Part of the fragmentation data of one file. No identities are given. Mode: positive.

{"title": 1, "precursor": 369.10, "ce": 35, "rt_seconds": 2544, "mass_to_charge": [242.12, 242.74, 254.20, 294.77, 297.02, 297.90, 303.67, 311.68, 324.14, 325.07, 325.96, 326.97, 340.99, 342.72, 350.23, 351.12, 352.19, 354.87, 359.86, 360.75, 362.99, 369.02], "I": [0.515, 0.761, 0.619, 0.247, 0.282, 0.276, 0.378, 0.563, 0.477, 0.381, 0.249, 0.333, 0.243, 0.276, 0.334, 0.862, 0.320, 0.356, 0.630, 1.000, 0.305, 0.556]}

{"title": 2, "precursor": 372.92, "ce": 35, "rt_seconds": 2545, "mass_to_charge": [245.09, 245.86, 298.47, 301.00, 308.70, 316.01, 317.04, 328.08, 329.15, 330.45, 345.08, 346.81, 352.37, 354.29, 355.37, 361.72, 362.94, 363.81, 365.45, 366.67, 367.42, 372.56], "I": [0.271, 0.308, 0.227, 0.250, 0.312, 0.239, 0.210, 0.315, 0.277, 0.240, 0.322, 0.323, 0.229, 0.444, 0.358, 0.200, 1.000, 0.216, 0.186, 0.399, 0.264, 0.591]}

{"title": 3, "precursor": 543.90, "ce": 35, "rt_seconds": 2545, "mass_to_charge": [410.16, 416.43, 434.83, 453.87, 467.67, 470.09, 472.00, 476.80, 480.93, 482.13, 484.04, 500.08, 502.01, 525.64, 526.56, 528.93, 530.01, 532.53, 534.18, 534.89, 535.70, 543.75], "I": [0.251, 0.228, 0.305, 0.696, 0.287, 0.309, 0.281, 0.352, 0.276, 0.260, 0.257, 0.670, 0.356, 0.920, 0.323, 0.229, 0.276, 0.233, 0.582, 1.000, 0.245, 0.304]}

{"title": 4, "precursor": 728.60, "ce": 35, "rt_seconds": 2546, "mass_to_charge": [271.17, 288.18, 441.18, 499.38, 554.29, 710.54, 711.57], "I": [0.034, 1.000, 0.048, 0.029, 0.029, 0.050, 0.090]}

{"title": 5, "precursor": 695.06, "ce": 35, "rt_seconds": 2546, "mass_to_charge": [473.41, 567.64, 581.27, 584.78, 588.47, 607.54, 608.47, 619.50, 621.69, 630.85, 634.14, 641.33, 650.64, 651.93, 654.84, 676.54, 677.34, 679.67, 682.58, 683.49, 685.91, 686.63], "I": [0.048, 0.064, 0.062, 0.047, 0.107, 0.046, 0.043, 0.053, 0.118, 0.093, 0.048, 0.050, 0.084, 0.162, 0.050, 0.244, 0.145, 0.077, 0.056, 0.079, 1.000, 0.096]}

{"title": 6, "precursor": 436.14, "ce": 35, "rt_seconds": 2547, "mass_to_charge": [331.80, 345.91, 347.96, 362.88, 363.74, 365.13, 365.84, 366.64, 372.71, 375.07, 375.95, 376.98, 379.74, 391.72, 393.07, 410.66, 417.83, 423.89, 426.96, 428.63, 429.69, 435.79], "I": [0.262, 0.584, 0.133, 0.174, 0.270, 0.231, 0.152, 0.138, 0.130, 0.143, 0.143, 0.138, 0.138, 0.283, 0.158, 0.192, 0.326, 0.175, 1.000, 0.141, 0.157, 0.385]}

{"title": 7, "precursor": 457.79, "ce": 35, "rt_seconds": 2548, "mass_to_charge": [329.18, 330.95, 385.80, 387.12, 388.17, 391.59, 392.96, 396.50, 397.33, 398.28, 399.98, 413.18, 415.09, 416.02, 431.22, 439.28, 440.29, 442.52, 445.49, 447.56, 448.81, 457.58], "I": [0.566, 0.247, 0.199, 0.154, 0.197, 0.222, 0.159, 0.256, 0.172, 0.221, 0.188, 0.260, 0.424, 0.217, 0.176, 0.875, 0.540, 0.260, 0.188, 0.257, 1.000, 0.476]}

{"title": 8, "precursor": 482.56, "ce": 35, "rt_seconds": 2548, "mass_to_charge": [377.91, 391.82, 392.99, 408.84, 410.96, 418.37, 422.85, 425.42, 427.22, 437.90, 438.83, 439.85, 463.96, 465.07, 465.88, 466.76, 468.05, 470.86, 472.66, 473.31, 474.07, 482.74], "I": [0.273, 1.000, 0.392, 0.515, 0.265, 0.519, 0.438, 0.243, 0.222, 0.393, 0.271, 0.286, 0.447, 0.349, 0.227, 0.248, 0.207, 0.386, 0.465, 0.663, 0.438, 0.416]}

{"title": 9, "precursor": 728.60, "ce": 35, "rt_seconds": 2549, "mass_to_charge": [271.31, 288.22, 386.30, 441.18, 499.43, 554.38, 710.46, 711.55], "I": [0.033, 1.000, 0.022, 0.049, 0.028, 0.028, 0.046, 0.100]}

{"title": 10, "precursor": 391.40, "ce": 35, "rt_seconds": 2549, "mass_to_charge": [226.54, 227.16, 228.24, 242.16, 288.37, 305.08, 311.83, 318.18, 319.15, 319.96, 324.32, 326.02, 330.34, 332.58, 333.48, 346.04, 347.55, 348.27, 352.13, 352.94, 373.43, 382.40], "I": [0.033, 0.202, 0.026, 0.066, 0.033, 0.084, 0.037, 0.053, 0.057, 0.034, 0.036, 0.036, 0.027, 0.058, 0.248, 0.046, 0.458, 0.060, 0.059, 0.051, 0.093, 1.000]}

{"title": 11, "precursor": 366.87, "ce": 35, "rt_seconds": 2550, "mass_to_charge": [213.10, 214.12, 215.09, 239.66, 240.79, 257.80, 276.19, 293.65, 295.81, 296.72, 302.68, 307.15, 312.00, 320.91, 322.75, 323.80, 325.41, 338.98, 340.66, 348.23, 349.08, 366.73], "I": [0.275, 0.270, 0.167, 0.295, 0.305, 0.170, 0.191, 0.206, 0.245, 0.236, 0.209, 0.190, 0.182, 0.153, 0.471, 0.202, 0.174, 0.200, 0.340, 0.261, 1.000, 0.684]}

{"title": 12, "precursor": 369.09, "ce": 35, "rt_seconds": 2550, "mass_to_charge": [242.05, 242.85, 254.14, 297.97, 298.92, 307.01, 311.89, 312.87, 324.24, 325.11, 326.03, 326.93, 340.81, 342.09, 344.85, 351.03, 352.05, 354.62, 358.89, 360.07, 360.79, 369.05], "I": [0.359, 1.000, 0.753, 0.260, 0.319, 0.302, 0.330, 0.468, 0.379, 0.303, 0.319, 0.460, 0.307, 0.262, 0.277, 0.726, 0.450, 0.269, 0.305, 0.973, 0.841, 0.590]}

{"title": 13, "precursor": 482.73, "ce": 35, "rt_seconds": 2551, "mass_to_charge": [391.90, 393.05, 397.40, 408.08, 409.05, 410.21, 410.98, 418.50, 421.49, 422.93, 438.42, 439.16, 440.06, 464.23, 465.15, 466.27, 467.30, 470.65, 472.21, 473.26, 474.31, 482.85], "I": [0.462, 0.332, 0.195, 0.177, 0.241, 0.200, 0.326, 0.314, 0.318, 0.556, 0.371, 0.210, 0.187, 0.416, 0.452, 0.412, 0.246, 1.000, 0.171, 0.638, 0.519, 0.277]}

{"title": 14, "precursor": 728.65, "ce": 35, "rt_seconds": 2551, "mass_to_charge": [271.16, 288.18, 386.39, 403.33, 441.21, 499.22, 554.33, 710.74, 711.63], "I": [0.036, 1.000, 0.021, 0.022, 0.054, 0.025, 0.026, 0.068, 0.084]}

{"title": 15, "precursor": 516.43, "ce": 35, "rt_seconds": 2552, "mass_to_charge": [175.11, 271.29, 288.20, 471.66, 498.05, 499.16, 501.17, 507.09], "I": [0.027, 0.021, 1.000, 0.023, 0.039, 0.040, 0.033, 0.042]}

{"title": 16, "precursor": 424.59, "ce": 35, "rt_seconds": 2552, "mass_to_charge": [333.99, 334.75, 349.97, 352.19, 354.21, 368.25, 370.00, 379.88, 380.94, 381.81, 397.53, 398.69, 399.75, 403.70, 406.25, 406.93, 409.58, 414.87, 415.67, 417.91, 418.71, 424.41], "I": [0.350, 0.380, 0.249, 0.376, 0.410, 0.265, 0.260, 1.000, 0.358, 0.227, 0.428, 0.226, 0.249, 0.232, 0.263, 0.305, 0.269, 0.902, 0.756, 0.256, 0.266, 0.281]}

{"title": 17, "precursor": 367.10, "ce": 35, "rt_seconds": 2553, "mass_to_charge": [239.80, 240.85, 279.55, 290.30, 302.84, 305.27, 310.90, 321.89, 323.04, 323.88, 325.92, 338.86, 340.15, 340.90, 343.87, 349.09, 350.07, 351.78, 356.89, 357.82, 361.88, 367.09], "I": [0.668, 0.370, 0.193, 0.187, 0.451, 0.186, 0.173, 0.206, 0.589, 0.358, 0.211, 0.202, 0.225, 0.380, 0.217, 0.435, 0.456, 0.168, 0.383, 0.215, 0.158, 1.000]}

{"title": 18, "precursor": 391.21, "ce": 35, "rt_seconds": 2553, "mass_to_charge": [227.10, 228.16, 242.11, 300.87, 305.33, 311.50, 318.93, 319.73, 325.97, 332.08, 333.18, 333.91, 345.82, 346.44, 347.59, 348.30, 352.31, 366.22, 373.31, 374.20, 382.35, 390.97], "I": [0.224, 0.024, 0.039, 0.040, 0.069, 0.051, 0.083, 0.024, 0.026, 0.030, 0.185, 0.053, 0.038, 0.119, 0.401, 0.039, 0.100, 0.027, 0.049, 0.027, 1.000, 0.025]}

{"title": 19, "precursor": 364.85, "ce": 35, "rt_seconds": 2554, "mass_to_charge": [185.06, 186.24, 213.10, 214.17, 258.80, 281.15, 288.29, 289.36], "I": [0.505, 0.023, 1.000, 0.037, 0.021, 0.103, 0.438, 0.022]}

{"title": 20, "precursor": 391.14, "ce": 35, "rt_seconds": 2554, "mass_to_charge": [213.15, 227.11, 242.30, 270.25, 282.44, 300.60, 305.14, 311.44, 318.05, 319.46, 324.57, 332.36, 333.35, 346.41, 347.09, 347.77, 352.13, 373.43, 380.59, 382.18, 382.80, 391.09], "I": [0.070, 0.355, 0.114, 0.079, 0.073, 0.066, 0.096, 0.089, 0.055, 0.208, 0.091, 0.156, 0.433, 0.144, 0.454, 0.570, 0.102, 0.111, 0.055, 1.000, 0.506, 0.080]}

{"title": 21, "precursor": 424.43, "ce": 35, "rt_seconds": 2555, "mass_to_charge": [333.95, 335.14, 338.84, 350.42, 351.93, 353.00, 358.05, 360.04, 364.42, 367.40, 379.73, 380.88, 381.77, 395.71, 397.75, 406.16, 407.03, 412.56, 413.37, 414.77, 415.74, 417.94], "I": [0.276, 0.196, 0.167, 0.174, 0.263, 0.173, 0.194, 0.179, 0.157, 0.188, 1.000, 0.432, 0.231, 0.330, 0.426, 0.704, 0.207, 0.260, 0.200, 0.977, 0.225, 0.249]}

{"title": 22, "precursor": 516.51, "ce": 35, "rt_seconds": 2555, "mass_to_charge": [175.08, 271.15, 288.17, 383.77, 497.80, 498.55, 499.44, 501.43, 506.63, 507.45, 516.68], "I": [0.026, 0.027, 1.000, 0.032, 0.027, 0.030, 0.028, 0.021, 0.025, 0.034, 0.024]}

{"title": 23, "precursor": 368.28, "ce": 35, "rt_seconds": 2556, "mass_to_charge": [240.63, 277.76, 279.85, 295.95, 311.81, 323.20, 324.06, 324.85, 326.18, 326.93, 340.16, 341.12, 344.70, 350.03, 351.12, 353.56, 354.40, 358.15, 359.02, 361.43, 362.37, 367.95], "I": [0.560, 0.470, 0.375, 0.303, 0.313, 0.387, 0.990, 0.597, 0.275, 0.283, 0.252, 0.269, 0.341, 1.000, 0.437, 0.264, 0.250, 0.315, 0.658, 0.382, 0.319, 0.716]}

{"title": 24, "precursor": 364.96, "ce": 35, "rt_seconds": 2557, "mass_to_charge": [185.15, 186.16, 213.11, 214.15, 258.75, 281.18, 288.26], "I": [0.483, 0.024, 1.000, 0.030, 0.023, 0.102, 0.415]}

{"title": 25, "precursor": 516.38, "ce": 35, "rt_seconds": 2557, "mass_to_charge": [271.16, 288.22, 383.81, 497.72, 498.71, 499.57, 507.27], "I": [0.022, 1.000, 0.023, 0.033, 0.034, 0.032, 0.063]}

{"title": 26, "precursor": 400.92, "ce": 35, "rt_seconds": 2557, "mass_to_charge": [274.08, 329.20, 337.59, 343.03, 345.63, 356.15, 356.97, 358.92, 374.57, 375.79, 376.92, 381.97, 383.03, 385.14, 386.06, 388.11, 389.00, 390.70, 391.57, 392.51, 396.50, 400.76], "I": [0.241, 0.278, 0.292, 0.398, 0.229, 0.384, 0.331, 0.425, 0.236, 0.464, 0.284, 0.517, 0.664, 0.373, 0.488, 0.274, 0.401, 0.555, 0.729, 0.674, 0.301, 1.000]}

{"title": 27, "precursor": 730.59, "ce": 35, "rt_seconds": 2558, "mass_to_charge": [271.20, 272.20, 288.20, 289.21, 290.20, 386.34, 387.36, 404.26, 441.42, 442.25, 443.28, 500.33, 501.42, 528.40, 556.45, 712.61, 713.61], "I": [0.045, 0.044, 1.000, 0.859, 0.380, 0.027, 0.036, 0.022, 0.024, 0.043, 0.054, 0.028, 0.041, 0.021, 0.041, 0.132, 0.203]}

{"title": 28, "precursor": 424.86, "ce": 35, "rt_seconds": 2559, "mass_to_charge": [296.03, 333.96, 334.91, 338.69, 352.05, 354.10, 363.94, 367.08, 379.91, 380.86, 381.76, 382.53, 383.95, 399.82, 404.31, 406.07, 406.94, 409.32, 414.63, 415.49, 418.30, 424.93], "I": [0.242, 0.294, 0.500, 0.273, 0.301, 0.302, 0.236, 0.317, 0.588, 0.702, 0.573, 0.305, 0.283, 0.595, 0.269, 0.379, 0.299, 0.413, 0.336, 1.000, 0.361, 0.494]}

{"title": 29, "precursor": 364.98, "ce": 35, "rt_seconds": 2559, "mass_to_charge": [185.18, 186.25, 213.15, 214.11, 258.79, 281.22, 288.28, 289.39], "I": [0.510, 0.029, 1.000, 0.050, 0.023, 0.100, 0.427, 0.030]}

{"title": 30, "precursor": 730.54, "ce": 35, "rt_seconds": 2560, "mass_to_charge": [271.23, 272.29, 288.24, 289.18, 290.35, 386.35, 441.26, 442.19, 500.45, 555.32, 711.58, 712.65, 713.55], "I": [0.055, 0.027, 1.000, 0.748, 0.150, 0.022, 0.027, 0.056, 0.031, 0.030, 0.068, 0.135, 0.095]}

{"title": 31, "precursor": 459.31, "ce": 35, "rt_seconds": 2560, "mass_to_charge": [332.06, 384.39, 392.95, 395.71, 397.00, 401.78, 402.71, 414.91, 415.88, 417.34, 424.71, 430.80, 431.84, 432.82, 439.02, 441.22, 442.20, 444.13, 449.90, 450.98, 452.99, 459.32], "I": [0.340, 0.316, 0.431, 0.338, 0.321, 0.429, 0.395, 0.827, 0.348, 0.840, 0.367, 0.329, 0.653, 0.406, 0.366, 0.911, 0.357, 0.304, 1.000, 0.444, 0.664, 0.626]}

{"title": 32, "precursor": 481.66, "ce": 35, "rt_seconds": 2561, "mass_to_charge": [377.90, 392.00, 407.75, 408.73, 409.72, 416.83, 417.87, 422.89, 424.10, 425.93, 436.91, 437.83, 439.90, 462.56, 463.48, 465.28, 467.10, 469.29, 470.99, 472.15, 472.89, 481.64], "I": [0.366, 1.000, 0.333, 0.425, 0.426, 0.334, 0.369, 0.513, 0.406, 0.371, 0.716, 0.560, 0.475, 0.297, 0.873, 0.536, 0.521, 0.688, 0.313, 0.880, 0.710, 0.352]}

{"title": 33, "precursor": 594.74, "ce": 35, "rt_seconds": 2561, "mass_to_charge": [454.39, 479.30, 481.35, 482.27, 520.59, 522.56, 530.53, 534.22, 537.73, 549.99, 550.72, 551.86, 568.83, 574.53, 576.42, 577.46, 579.21, 582.18, 583.05, 585.69, 588.17, 594.79], "I": [0.232, 0.283, 0.941, 0.276, 0.302, 0.582, 0.226, 0.194, 0.433, 0.350, 0.323, 0.334, 0.211, 0.439, 0.530, 0.377, 0.482, 0.482, 0.828, 1.000, 0.390, 0.368]}

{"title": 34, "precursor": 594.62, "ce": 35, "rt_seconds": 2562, "mass_to_charge": [481.50, 486.23, 520.69, 524.84, 530.57, 532.40, 533.81, 535.03, 538.81, 540.50, 550.97, 552.01, 568.52, 576.19, 577.08, 578.44, 581.28, 582.40, 584.95, 587.60, 590.68, 594.88], "I": [1.000, 0.362, 0.503, 0.286, 0.344, 0.281, 0.384, 0.330, 0.266, 0.302, 0.393, 0.375, 0.272, 0.828, 0.561, 0.313, 0.327, 0.804, 0.946, 0.244, 0.236, 0.632]}

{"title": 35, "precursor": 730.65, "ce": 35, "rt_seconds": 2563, "mass_to_charge": [271.27, 272.23, 288.19, 289.20, 290.29, 386.44, 441.48, 442.31, 443.34, 500.42, 501.41, 555.36, 556.36, 712.57, 713.53], "I": [0.045, 0.047, 1.000, 0.817, 0.422, 0.025, 0.027, 0.054, 0.045, 0.026, 0.045, 0.027, 0.034, 0.144, 0.223]}

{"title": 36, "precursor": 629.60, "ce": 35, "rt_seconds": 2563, "mass_to_charge": [271.19, 288.19, 611.58, 612.52], "I": [0.033, 1.000, 0.035, 0.079]}

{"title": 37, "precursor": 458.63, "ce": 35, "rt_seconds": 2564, "mass_to_charge": [288.26, 385.08, 388.09, 393.74, 396.26, 398.95, 403.42, 413.84, 415.00, 423.72, 432.80, 434.30, 439.72, 440.39, 441.28, 443.07, 446.33, 448.93, 449.78, 450.53, 452.02, 458.30], "I": [0.270, 0.310, 0.275, 0.394, 0.247, 0.283, 0.253, 0.702, 0.509, 0.284, 0.296, 0.283, 0.352, 0.974, 0.662, 0.388, 0.512, 1.000, 0.297, 0.424, 0.391, 0.699]}

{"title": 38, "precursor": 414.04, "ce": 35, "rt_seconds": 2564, "mass_to_charge": [328.08, 328.81, 341.78, 353.16, 357.90, 369.84, 370.85, 371.82, 374.88, 387.77, 395.20, 396.30, 398.28, 399.41, 400.18, 402.63, 404.56, 405.26, 405.87, 407.06, 408.52, 413.73], "I": [1.000, 0.227, 0.211, 0.194, 0.255, 0.312, 0.306, 0.218, 0.213, 0.415, 0.266, 0.357, 0.282, 0.309, 0.284, 0.358, 0.715, 0.213, 0.262, 0.234, 0.214, 0.194]}

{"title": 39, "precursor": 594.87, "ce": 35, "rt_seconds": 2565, "mass_to_charge": [380.36, 445.71, 476.01, 481.43, 482.48, 522.85, 527.45, 531.28, 533.92, 550.01, 550.98, 568.61, 576.29, 579.44, 580.53, 582.61, 583.50, 585.40, 586.13, 588.11, 591.45, 594.81], "I": [0.129, 0.136, 0.154, 0.545, 0.195, 0.174, 0.219, 0.259, 0.192, 0.158, 0.429, 0.248, 0.419, 0.436, 0.162, 1.000, 0.176, 0.283, 0.297, 0.194, 0.161, 0.180]}

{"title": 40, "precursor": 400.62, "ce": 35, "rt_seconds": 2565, "mass_to_charge": [272.91, 294.86, 329.08, 338.95, 342.12, 343.30, 344.15, 355.25, 356.23, 356.99, 373.24, 376.86, 382.20, 383.05, 385.10, 387.05, 388.95, 391.23, 392.05, 393.70, 394.81, 400.71], "I": [0.210, 0.227, 0.336, 0.246, 0.234, 0.339, 0.203, 0.261, 0.288, 0.271, 0.212, 0.377, 0.485, 0.225, 0.277, 0.209, 0.223, 1.000, 0.220, 0.213, 0.264, 0.717]}

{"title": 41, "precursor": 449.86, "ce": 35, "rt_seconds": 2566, "mass_to_charge": [323.02, 359.91, 377.83, 380.81, 386.09, 388.01, 393.46, 395.21, 405.67, 406.91, 421.64, 423.19, 424.79, 431.05, 431.96, 433.00, 434.19, 440.16, 440.83, 443.68, 448.34, 449.98], "I": [0.208, 0.346, 0.289, 0.221, 0.361, 0.502, 0.290, 0.259, 0.434, 0.568, 0.261, 0.435, 0.312, 0.263, 0.457, 0.247, 0.360, 0.620, 1.000, 0.237, 0.293, 0.226]}

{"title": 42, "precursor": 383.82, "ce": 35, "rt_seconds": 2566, "mass_to_charge": [304.43, 305.29, 320.07, 325.60, 338.08, 344.82, 345.54, 364.01, 365.31, 366.15, 374.94, 383.88], "I": [0.222, 0.020, 0.020, 0.027, 0.025, 0.021, 0.021, 0.023, 0.025, 0.020, 1.000, 0.026]}

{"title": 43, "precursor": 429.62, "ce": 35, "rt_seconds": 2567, "mass_to_charge": [294.71, 340.96, 342.01, 356.88, 357.69, 358.76, 359.77, 366.74, 371.81, 384.89, 385.89, 392.68, 401.94, 402.73, 411.10, 412.16, 414.16, 416.20, 419.72, 420.76, 421.91, 429.84], "I": [0.089, 0.492, 0.167, 0.098, 0.122, 1.000, 0.168, 0.122, 0.199, 0.486, 0.126, 0.100, 0.101, 0.181, 0.213, 0.121, 0.153, 0.100, 0.397, 0.221, 0.112, 0.169]}

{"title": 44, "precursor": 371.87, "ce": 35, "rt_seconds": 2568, "mass_to_charge": [244.81, 296.81, 299.46, 301.80, 311.89, 312.96, 317.69, 327.84, 328.87, 330.02, 343.10, 347.12, 347.91, 353.15, 354.13, 354.97, 356.36, 362.64, 363.49, 365.49, 370.08, 371.99], "I": [1.000, 0.185, 0.214, 0.219, 0.321, 0.193, 0.188, 0.182, 0.193, 0.326, 0.233, 0.232, 0.277, 0.692, 0.248, 0.453, 0.249, 0.652, 0.228, 0.523, 0.190, 0.476]}

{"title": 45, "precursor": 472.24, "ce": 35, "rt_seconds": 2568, "mass_to_charge": [345.04, 382.84, 397.74, 399.04, 400.38, 402.10, 407.90, 415.65, 428.20, 430.06, 430.84, 444.95, 445.82, 451.93, 453.69, 454.70, 456.04, 460.13, 461.06, 462.71, 463.56, 464.48], "I": [0.310, 0.207, 0.242, 0.192, 0.299, 0.193, 0.222, 0.245, 0.661, 0.199, 0.380, 0.217, 0.374, 0.267, 0.752, 0.443, 0.231, 0.245, 0.261, 1.000, 0.589, 0.271]}

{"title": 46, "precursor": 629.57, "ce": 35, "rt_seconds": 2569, "mass_to_charge": [271.26, 288.19, 611.75, 612.54], "I": [0.041, 1.000, 0.061, 0.058]}

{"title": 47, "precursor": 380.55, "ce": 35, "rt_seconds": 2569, "mass_to_charge": [273.81, 290.01, 291.86, 292.92, 307.81, 308.78, 309.84, 320.81, 325.37, 335.78, 336.93, 337.83, 352.26, 353.59, 354.79, 356.90, 362.20, 363.12, 365.92, 370.99, 372.59, 380.84], "I": [0.169, 0.191, 0.964, 0.175, 1.000, 0.129, 0.179, 0.126, 0.157, 0.794, 0.418, 0.178, 0.178, 0.194, 0.157, 0.190, 0.257, 0.187, 0.136, 0.300, 0.156, 0.354]}

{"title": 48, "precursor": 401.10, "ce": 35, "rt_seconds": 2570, "mass_to_charge": [274.09, 328.01, 329.07, 329.99, 331.21, 341.28, 344.93, 357.01, 357.79, 373.05, 374.08, 375.09, 377.87, 382.95, 384.95, 387.07, 390.42, 391.16, 391.95, 392.78, 394.04, 397.77], "I": [0.624, 0.713, 0.756, 0.563, 0.519, 0.395, 0.597, 0.863, 0.542, 0.651, 0.394, 0.522, 0.426, 0.970, 0.884, 0.534, 0.635, 0.535, 1.000, 0.465, 0.555, 0.444]}

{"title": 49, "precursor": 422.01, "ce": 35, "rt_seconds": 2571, "mass_to_charge": [317.77, 331.20, 331.83, 332.93, 335.14, 348.64, 349.77, 362.63, 365.04, 377.10, 378.09, 379.05, 379.98, 382.44, 395.89, 403.30, 404.10, 405.15, 411.98, 412.95, 419.91, 421.73], "I": [0.165, 0.049, 0.774, 0.065, 0.050, 0.092, 0.260, 0.106, 0.048, 0.091, 0.121, 0.047, 0.057, 0.073, 0.051, 0.097, 0.135, 0.050, 0.124, 1.000, 0.075, 0.113]}

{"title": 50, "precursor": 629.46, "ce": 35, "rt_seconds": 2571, "mass_to_charge": [271.25, 288.23, 386.20, 610.92, 611.56, 612.57], "I": [0.038, 1.000, 0.022, 0.021, 0.033, 0.091]}

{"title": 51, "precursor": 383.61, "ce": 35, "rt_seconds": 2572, "mass_to_charge": [295.82, 304.38, 310.08, 317.35, 318.49, 325.92, 327.80, 338.01, 339.04, 344.15, 344.95, 354.41, 364.34, 365.27, 366.22, 374.69, 375.35, 381.70, 383.89], "I": [0.023, 0.202, 0.025, 0.023, 0.024, 0.034, 0.021, 0.023, 0.036, 0.021, 0.058, 0.021, 0.020, 0.032, 0.026, 1.000, 0.097, 0.023, 0.033]}

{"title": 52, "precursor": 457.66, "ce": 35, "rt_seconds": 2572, "mass_to_charge": [175.06, 329.10, 330.70, 397.49, 399.82, 407.76, 412.92, 413.88, 415.89, 418.21, 430.70, 433.99, 437.19, 439.29, 440.24, 441.34, 442.46, 445.20, 448.52, 452.19, 454.51, 457.93], "I": [0.201, 0.493, 0.131, 0.301, 0.128, 0.148, 0.199, 0.297, 0.152, 0.143, 0.192, 0.161, 0.139, 1.000, 0.240, 0.270, 0.184, 0.300, 0.585, 0.182, 0.165, 0.198]}

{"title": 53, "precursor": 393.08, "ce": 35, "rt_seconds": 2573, "mass_to_charge": [175.16, 288.10, 303.02, 305.91, 320.59, 321.80, 331.26, 335.76, 348.35, 349.30, 349.95, 353.29, 366.67, 374.68, 377.92, 378.71, 381.91, 383.21, 383.94, 384.78, 387.73, 392.72], "I": [0.110, 0.385, 0.293, 0.148, 0.207, 0.216, 0.085, 0.104, 0.185, 0.109, 0.132, 0.116, 0.096, 0.180, 0.089, 0.132, 0.110, 0.450, 1.000, 0.195, 0.161, 0.188]}

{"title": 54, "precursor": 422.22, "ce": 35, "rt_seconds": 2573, "mass_to_charge": [317.95, 331.78, 332.81, 336.55, 348.23, 349.54, 350.80, 352.96, 362.84, 376.79, 377.92, 379.00, 396.59, 402.47, 403.34, 404.15, 405.04, 406.47, 412.82, 413.85, 419.91, 422.12], "I": [0.077, 0.452, 0.058, 0.031, 0.041, 0.209, 0.030, 0.038, 0.037, 0.040, 0.059, 0.044, 0.040, 0.030, 0.038, 0.082, 0.037, 0.036, 1.000, 0.044, 0.049, 0.028]}

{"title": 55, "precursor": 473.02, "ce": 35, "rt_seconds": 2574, "mass_to_charge": [345.26, 345.94, 407.96, 408.90, 411.19, 413.97, 415.66, 427.76, 428.81, 429.97, 431.68, 432.70, 444.69, 454.45, 455.16, 456.35, 461.27, 462.33, 463.47, 464.54, 466.97, 472.85], "I": [1.000, 0.283, 0.133, 0.175, 0.169, 0.144, 0.136, 0.162, 0.248, 0.156, 0.167, 0.187, 0.137, 0.133, 0.404, 0.146, 0.224, 0.193, 0.828, 0.222, 0.137, 0.476]}

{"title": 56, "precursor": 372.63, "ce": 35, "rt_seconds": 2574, "mass_to_charge": [185.02, 213.08, 244.96, 288.14, 300.04, 302.02, 312.05, 315.94, 316.91, 327.89, 328.93, 330.87, 348.73, 354.06, 355.04, 356.18, 357.08, 360.51, 362.88, 363.95, 366.83, 372.83], "I": [0.184, 0.302, 0.185, 1.000, 0.145, 0.162, 0.157, 0.121, 0.138, 0.226, 0.290, 0.227, 0.211, 0.331, 0.230, 0.291, 0.167, 0.193, 0.586, 0.122, 0.145, 0.227]}

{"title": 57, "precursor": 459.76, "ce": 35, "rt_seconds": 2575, "mass_to_charge": [174.98, 273.80, 340.84, 344.74, 345.36, 387.76, 402.13, 415.10, 416.09, 416.89, 418.79, 432.02, 433.76, 439.15, 441.20, 442.21, 443.35, 444.91, 447.55, 450.40, 451.34, 459.86], "I": [0.255, 0.231, 0.251, 0.314, 1.000, 0.242, 0.223, 0.709, 0.367, 0.197, 0.185, 0.248, 0.284, 0.186, 0.882, 0.616, 0.417, 0.195, 0.246, 0.850, 0.482, 0.315]}

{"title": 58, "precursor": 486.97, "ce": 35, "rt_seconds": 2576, "mass_to_charge": [213.08, 274.25, 281.07, 288.29, 326.17, 417.86, 419.96, 421.95, 422.90, 424.74, 429.11, 442.90, 443.85, 460.82, 461.73, 468.06, 468.72, 469.38, 472.07, 474.91, 477.42, 478.35], "I": [0.450, 0.686, 0.349, 0.377, 0.434, 0.535, 0.532, 0.271, 0.374, 0.289, 0.264, 0.490, 0.322, 0.279, 0.265, 0.423, 0.725, 0.435, 0.504, 0.408, 1.000, 0.487]}

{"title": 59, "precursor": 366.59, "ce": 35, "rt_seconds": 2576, "mass_to_charge": [185.03, 186.08, 213.12, 214.02, 215.10, 240.07, 282.54, 288.62, 289.36, 290.16, 311.76, 321.10, 322.14, 323.09, 324.27, 340.14, 343.71, 349.21, 350.29, 356.80, 357.87, 366.62], "I": [0.408, 0.353, 1.000, 0.497, 0.417, 0.158, 0.120, 0.159, 0.155, 0.187, 0.163, 0.115, 0.156, 0.196, 0.170, 0.110, 0.137, 0.176, 0.208, 0.107, 0.127, 0.193]}

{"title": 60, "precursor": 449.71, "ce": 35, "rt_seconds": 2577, "mass_to_charge": [360.10, 376.03, 377.07, 380.05, 381.31, 390.73, 393.94, 404.88, 405.89, 407.52, 420.72, 421.73, 423.82, 424.86, 429.05, 430.95, 432.06, 434.41, 439.31, 440.52, 441.37, 449.90], "I": [0.364, 0.304, 0.353, 0.319, 0.289, 0.343, 0.239, 0.475, 0.525, 0.274, 0.259, 0.263, 0.565, 0.242, 0.253, 0.395, 0.335, 0.373, 0.457, 1.000, 0.305, 0.435]}
